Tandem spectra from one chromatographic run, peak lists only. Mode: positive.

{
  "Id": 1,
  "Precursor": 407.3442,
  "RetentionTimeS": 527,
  "MZ": [110.1029, 142.0667, 145.0174, 182.0820, 184.0722, 196.8651, 210.1518, 225.1323, 262.2468, 278.0952, 347.9751, 390.2859, 401.9927, 407.3415],
  "int": [11, 11, 10, 23, 24, 14, 10, 10, 9, 10, 11, 11, 10, 100]
}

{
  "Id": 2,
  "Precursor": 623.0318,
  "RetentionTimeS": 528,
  "MZ": [123.0087, 252.2631, 283.2620, 333.0138, 413.9725, 455.9872, 468.8371, 477.9875, 516.6916, 540.0047, 608.8242, 619.3757, 621.3711, 623.0314],
  "int": [25, 25, 49, 24, 36, 33, 24, 34, 23, 56, 23, 23, 25, 100]
}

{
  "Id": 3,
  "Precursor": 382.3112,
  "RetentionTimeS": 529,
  "MZ": [82.0627, 93.0676, 95.0785, 131.0828, 159.0674, 159.1135, 172.0731, 174.0495, 184.0736, 200.1081, 202.0474, 214.1240, 264.2592, 382.3092],
  "int": [13, 16, 8, 8, 36, 10, 17, 8, 21, 10, 9, 10, 7, 100]
}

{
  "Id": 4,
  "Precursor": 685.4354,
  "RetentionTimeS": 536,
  "MZ": [96.0909, 123.0814, 149.1299, 184.0696, 185.0786, 224.8785, 299.9561, 311.2596, 318.0017, 494.3233, 547.4750, 548.4823, 617.1163, 685.4363],
  "int": [11, 14, 11, 22, 18, 11, 13, 15, 11, 11, 43, 18, 12, 100]
}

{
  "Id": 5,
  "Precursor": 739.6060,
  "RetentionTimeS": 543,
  "MZ": [111.1160, 141.1206, 164.0107, 165.0123, 184.0727, 268.9431, 381.2988, 381.3705, 382.3043, 383.3079, 383.3466, 444.2767, 564.5032, 603.5328],
  "int": [13, 9, 15, 10, 31, 9, 100, 9, 29, 10, 8, 8, 13, 13]
}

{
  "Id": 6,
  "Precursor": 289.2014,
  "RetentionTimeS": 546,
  "MZ": [130.0698, 146.0658, 147.0656, 147.0883, 156.0816, 158.0632, 159.0694, 174.0558, 175.0621, 176.0694, 186.0549, 188.0699, 270.2943, 289.1994],
  "int": [9, 16, 19, 10, 8, 10, 12, 12, 100, 14, 20, 46, 9, 11]
}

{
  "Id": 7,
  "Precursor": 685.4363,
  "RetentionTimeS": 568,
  "MZ": [121.1047, 164.0107, 187.0772, 233.1770, 283.2269, 327.2853, 354.1763, 378.0326, 392.3300, 488.2303, 547.4724, 548.4683, 644.4595, 685.4330],
  "int": [10, 8, 9, 9, 8, 8, 8, 8, 8, 8, 32, 11, 8, 100]
}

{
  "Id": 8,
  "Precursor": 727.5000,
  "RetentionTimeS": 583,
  "MZ": [120.9668, 135.1144, 164.0075, 184.0734, 361.2080, 389.2416, 390.2521, 497.2715, 551.4935, 560.3926, 589.5207, 590.5296, 685.4351, 686.4389],
  "int": [17, 18, 19, 100, 16, 17, 17, 19, 16, 18, 49, 38, 84, 59]
}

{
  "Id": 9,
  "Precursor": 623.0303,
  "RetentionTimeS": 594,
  "MZ": [65.0140, 139.1109, 264.2694, 265.2707, 270.1698, 282.2748, 286.1808, 393.9647, 456.0023, 457.9893, 477.9955, 540.0075, 558.0098, 623.0322],
  "int": [29, 50, 100, 31, 31, 35, 54, 36, 36, 31, 52, 64, 47, 76]
}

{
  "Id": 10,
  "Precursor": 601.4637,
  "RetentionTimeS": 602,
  "MZ": [133.0954, 138.9045, 146.0276, 177.1248, 177.1629, 213.2172, 215.1256, 227.1288, 316.7303, 428.4061, 435.3463, 451.3132, 598.4404, 601.4634],
  "int": [15, 15, 14, 18, 16, 13, 13, 13, 13, 16, 13, 13, 13, 100]
}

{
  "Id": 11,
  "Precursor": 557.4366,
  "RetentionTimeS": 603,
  "MZ": [95.0842, 123.0417, 175.1368, 246.9723, 266.2793, 283.2782, 301.2900, 310.0969, 362.9842, 373.3318, 457.3001, 473.9467, 515.3124, 557.4420],
  "int": [17, 16, 17, 13, 12, 19, 14, 14, 13, 16, 12, 12, 15, 100]
}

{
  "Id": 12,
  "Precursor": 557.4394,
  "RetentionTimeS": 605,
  "MZ": [87.0432, 97.0737, 133.0819, 205.1021, 248.2457, 254.2639, 267.1497, 311.2943, 319.1766, 387.1857, 519.7781, 554.6281, 555.6163, 557.4374],
  "int": [13, 12, 14, 15, 12, 13, 12, 15, 12, 15, 12, 13, 12, 100]
}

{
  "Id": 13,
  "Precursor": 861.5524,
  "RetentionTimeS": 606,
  "MZ": [415.1754, 416.1783, 471.2378, 472.2410, 527.3001, 528.3030, 563.2255, 581.2407, 582.2472, 583.3626, 619.2874, 637.2967, 675.3560, 731.4146],
  "int": [89, 29, 100, 21, 89, 20, 24, 40, 15, 18, 18, 17, 27, 16]
}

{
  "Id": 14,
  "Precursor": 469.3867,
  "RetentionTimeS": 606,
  "MZ": [143.0777, 181.9658, 199.1223, 223.8129, 225.0159, 230.2524, 237.0770, 251.2174, 330.1543, 363.3406, 370.2887, 399.1599, 450.4780, 469.3863],
  "int": [4, 4, 3, 3, 4, 3, 4, 3, 3, 3, 3, 3, 4, 100]
}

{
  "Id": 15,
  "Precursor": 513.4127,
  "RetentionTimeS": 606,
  "MZ": [184.9355, 225.9084, 233.1512, 238.9692, 255.2283, 283.2630, 336.7972, 363.7841, 397.3588, 427.7939, 465.3101, 469.3108, 475.1640, 513.4100],
  "int": [5, 6, 6, 5, 5, 7, 5, 5, 6, 6, 5, 7, 5, 100]
}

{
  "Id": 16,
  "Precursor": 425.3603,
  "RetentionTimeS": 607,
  "MZ": [88.0214, 92.0558, 93.0714, 104.9987, 146.9797, 150.0660, 189.0181, 275.1195, 289.0507, 297.2358, 338.2286, 341.4167, 391.3466, 425.3591],
  "int": [9, 8, 7, 8, 7, 7, 8, 7, 7, 7, 10, 6, 6, 100]
}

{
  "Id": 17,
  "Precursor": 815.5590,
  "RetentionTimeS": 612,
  "MZ": [87.0487, 111.0832, 157.1015, 166.1325, 175.1311, 184.0732, 186.1238, 215.1445, 233.1740, 235.1588, 244.1644, 264.2767, 447.2773, 795.4980],
  "int": [15, 16, 15, 15, 18, 100, 53, 41, 17, 14, 25, 16, 14, 15]
}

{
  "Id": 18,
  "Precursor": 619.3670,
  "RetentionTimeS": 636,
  "MZ": [91.0517, 188.9747, 264.2681, 282.2770, 288.1968, 298.2551, 362.3093, 413.9807, 475.9926, 477.9920, 540.0099, 601.3876, 617.4573, 619.3732],
  "int": [25, 25, 100, 35, 26, 22, 23, 29, 24, 26, 33, 22, 30, 69]
}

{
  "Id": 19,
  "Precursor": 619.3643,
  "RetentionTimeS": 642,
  "MZ": [117.0914, 127.9923, 185.9479, 206.1652, 264.2675, 282.2737, 308.9290, 353.9482, 380.3241, 477.9864, 540.0069, 559.5124, 573.3608, 619.3673],
  "int": [29, 23, 25, 29, 72, 26, 25, 25, 41, 34, 29, 43, 27, 100]
}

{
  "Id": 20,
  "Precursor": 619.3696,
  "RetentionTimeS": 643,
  "MZ": [264.1946, 264.2701, 275.2021, 282.2856, 310.3142, 353.9557, 362.3008, 379.2123, 393.9707, 477.9992, 540.0039, 558.0064, 573.3655, 619.3675],
  "int": [27, 100, 25, 51, 26, 29, 28, 25, 46, 60, 58, 35, 26, 83]
}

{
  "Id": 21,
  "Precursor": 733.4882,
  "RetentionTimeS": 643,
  "MZ": [101.0962, 157.1178, 184.0738, 200.1221, 206.1379, 264.1881, 273.1932, 293.2057, 389.2731, 429.2793, 589.5204, 591.5333, 731.6127, 733.4888],
  "int": [9, 12, 100, 7, 24, 8, 8, 7, 8, 8, 13, 15, 9, 13]
}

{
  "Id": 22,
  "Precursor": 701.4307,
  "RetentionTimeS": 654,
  "MZ": [173.9527, 184.0723, 185.0790, 200.1252, 242.1389, 264.2686, 438.7925, 520.5002, 553.3836, 563.5048, 564.5139, 564.5646, 697.8957, 701.4311],
  "int": [15, 100, 14, 16, 15, 43, 15, 23, 14, 44, 23, 14, 14, 98]
}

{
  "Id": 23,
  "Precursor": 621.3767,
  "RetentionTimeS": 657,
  "MZ": [264.2661, 265.2673, 282.2751, 313.1808, 455.9809, 456.0468, 477.9878, 540.0012, 553.3904, 574.3613, 617.7386, 619.3663, 619.4372, 619.5955],
  "int": [100, 33, 58, 66, 29, 26, 26, 52, 81, 41, 25, 84, 30, 31]
}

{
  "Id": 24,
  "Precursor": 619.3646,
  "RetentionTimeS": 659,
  "MZ": [117.9599, 125.0587, 162.0506, 228.9721, 247.9981, 264.2675, 313.1832, 314.1920, 477.9838, 553.3942, 558.0127, 599.4965, 616.5767, 619.3651],
  "int": [19, 19, 21, 19, 18, 67, 18, 21, 19, 19, 45, 18, 23, 100]
}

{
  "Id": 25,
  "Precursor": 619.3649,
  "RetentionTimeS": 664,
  "MZ": [109.0976, 125.1344, 177.1738, 264.2681, 265.2726, 283.2831, 353.9504, 455.9868, 475.9897, 519.4154, 540.0096, 558.0201, 617.5240, 619.3704],
  "int": [16, 18, 18, 56, 30, 20, 17, 23, 20, 18, 29, 35, 18, 100]
}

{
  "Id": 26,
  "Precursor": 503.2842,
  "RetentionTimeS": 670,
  "MZ": [109.1019, 137.0672, 174.1363, 231.0950, 236.2455, 258.1108, 399.2398, 410.1647, 421.4943, 457.2798, 458.2781, 459.1436, 500.4157, 503.2822],
  "int": [10, 10, 13, 12, 10, 10, 13, 10, 15, 13, 18, 12, 10, 100]
}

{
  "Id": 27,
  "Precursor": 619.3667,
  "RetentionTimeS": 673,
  "MZ": [96.0854, 109.0999, 251.9209, 264.2674, 282.2750, 350.3009, 393.9810, 477.9868, 500.5317, 558.0143, 574.3464, 617.4108, 617.5205, 619.3754],
  "int": [20, 20, 20, 75, 43, 20, 20, 30, 22, 31, 21, 25, 22, 100]
}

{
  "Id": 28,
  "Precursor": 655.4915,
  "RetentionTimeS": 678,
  "MZ": [224.1287, 228.1342, 253.2700, 265.2625, 300.7736, 317.2006, 319.2425, 320.2328, 340.2820, 373.2330, 432.2343, 544.3636, 559.8659, 655.4937],
  "int": [15, 15, 13, 14, 14, 25, 15, 16, 15, 29, 14, 28, 14, 100]
}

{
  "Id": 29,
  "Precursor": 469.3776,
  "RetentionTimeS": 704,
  "MZ": [146.9992, 158.0299, 163.0013, 176.0803, 187.1945, 224.9059, 227.0215, 287.1738, 293.2129, 341.2135, 381.7915, 465.3606, 467.5388, 469.3791],
  "int": [22, 21, 20, 26, 20, 21, 20, 60, 21, 21, 23, 26, 21, 100]
}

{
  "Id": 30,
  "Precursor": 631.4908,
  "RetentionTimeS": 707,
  "MZ": [125.0410, 172.1169, 319.2249, 320.2325, 321.2289, 358.2848, 419.2481, 474.3152, 475.3144, 530.3740, 531.3801, 557.6047, 586.4378, 631.4865],
  "int": [25, 18, 41, 20, 19, 18, 25, 24, 26, 27, 25, 21, 27, 100]
}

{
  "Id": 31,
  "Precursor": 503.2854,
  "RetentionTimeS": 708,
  "MZ": [109.0665, 113.9933, 115.9607, 148.1171, 167.9953, 250.2637, 267.1952, 279.0706, 336.9177, 399.2430, 447.3110, 457.2755, 501.2806, 503.2793],
  "int": [16, 16, 15, 19, 16, 15, 18, 15, 15, 29, 22, 28, 16, 100]
}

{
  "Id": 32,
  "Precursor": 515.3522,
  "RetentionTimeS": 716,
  "MZ": [97.0674, 177.1069, 256.2591, 262.8609, 300.0655, 330.0591, 376.8147, 427.7840, 433.2283, 457.2010, 501.5166, 512.5275, 513.4190, 515.3507],
  "int": [16, 15, 20, 12, 13, 13, 12, 13, 14, 13, 13, 13, 13, 100]
}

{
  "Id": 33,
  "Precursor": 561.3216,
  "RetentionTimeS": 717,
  "MZ": [124.0890, 184.8839, 198.8556, 242.2837, 250.1532, 441.3684, 501.5089, 513.3526, 515.3151, 540.5468, 558.4229, 559.3748, 559.5117, 561.3192],
  "int": [20, 18, 20, 25, 18, 21, 17, 17, 32, 21, 19, 82, 55, 100]
}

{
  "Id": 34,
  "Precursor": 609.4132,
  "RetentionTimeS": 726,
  "MZ": [117.0937, 127.1483, 189.0292, 264.2699, 313.2629, 316.1935, 386.9786, 424.9046, 500.5045, 575.3275, 590.2950, 607.3137, 607.5698, 609.4127],
  "int": [15, 12, 8, 9, 9, 14, 11, 9, 11, 11, 10, 10, 12, 100]
}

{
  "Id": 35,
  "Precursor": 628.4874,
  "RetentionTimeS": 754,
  "MZ": [99.0799, 145.0870, 213.1946, 265.2753, 310.3112, 329.2380, 341.2815, 474.2855, 558.0891, 560.5008, 561.5018, 562.5198, 563.5054, 625.3276],
  "int": [11, 10, 9, 11, 11, 10, 9, 10, 10, 100, 56, 14, 13, 11]
}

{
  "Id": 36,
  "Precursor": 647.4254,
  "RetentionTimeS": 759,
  "MZ": [252.2678, 264.2703, 266.2830, 282.2772, 301.2215, 321.2648, 354.2291, 462.2410, 514.9584, 630.6165, 631.6209, 632.6450, 644.5945, 645.5233],
  "int": [12, 100, 12, 36, 15, 14, 13, 14, 12, 16, 21, 25, 12, 14]
}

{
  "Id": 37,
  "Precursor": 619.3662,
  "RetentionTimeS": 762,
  "MZ": [180.9425, 225.9915, 268.9292, 285.9392, 327.0474, 351.3382, 386.2075, 429.1749, 557.8756, 560.4991, 573.3568, 616.5867, 617.5799, 619.3642],
  "int": [18, 21, 18, 19, 22, 18, 19, 19, 19, 34, 25, 23, 18, 100]
}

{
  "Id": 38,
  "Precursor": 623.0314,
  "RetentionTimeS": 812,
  "MZ": [277.1279, 391.9726, 393.9704, 413.9785, 433.9997, 446.7643, 455.9824, 457.9793, 475.9901, 477.9895, 540.0062, 541.0251, 558.0151, 623.0312],
  "int": [15, 17, 43, 18, 15, 14, 24, 18, 34, 46, 95, 32, 40, 100]
}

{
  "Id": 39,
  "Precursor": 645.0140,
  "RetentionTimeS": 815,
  "MZ": [314.9503, 468.1920, 469.1689, 511.7604, 516.7100, 519.8053, 523.7921, 529.8101, 538.7330, 549.2808, 550.0824, 570.4172, 622.0336, 645.0057],
  "int": [66, 76, 70, 71, 71, 75, 65, 66, 79, 75, 68, 69, 62, 100]
}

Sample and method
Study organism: Homo sapiens
Acquired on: maXis
Study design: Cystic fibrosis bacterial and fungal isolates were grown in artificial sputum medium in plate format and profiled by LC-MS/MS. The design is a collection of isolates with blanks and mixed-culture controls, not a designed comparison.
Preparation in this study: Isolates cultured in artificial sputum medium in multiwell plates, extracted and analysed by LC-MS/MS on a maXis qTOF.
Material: culture
Medium: artificial sputum medium
Title: CF Strains ASM Media
Repository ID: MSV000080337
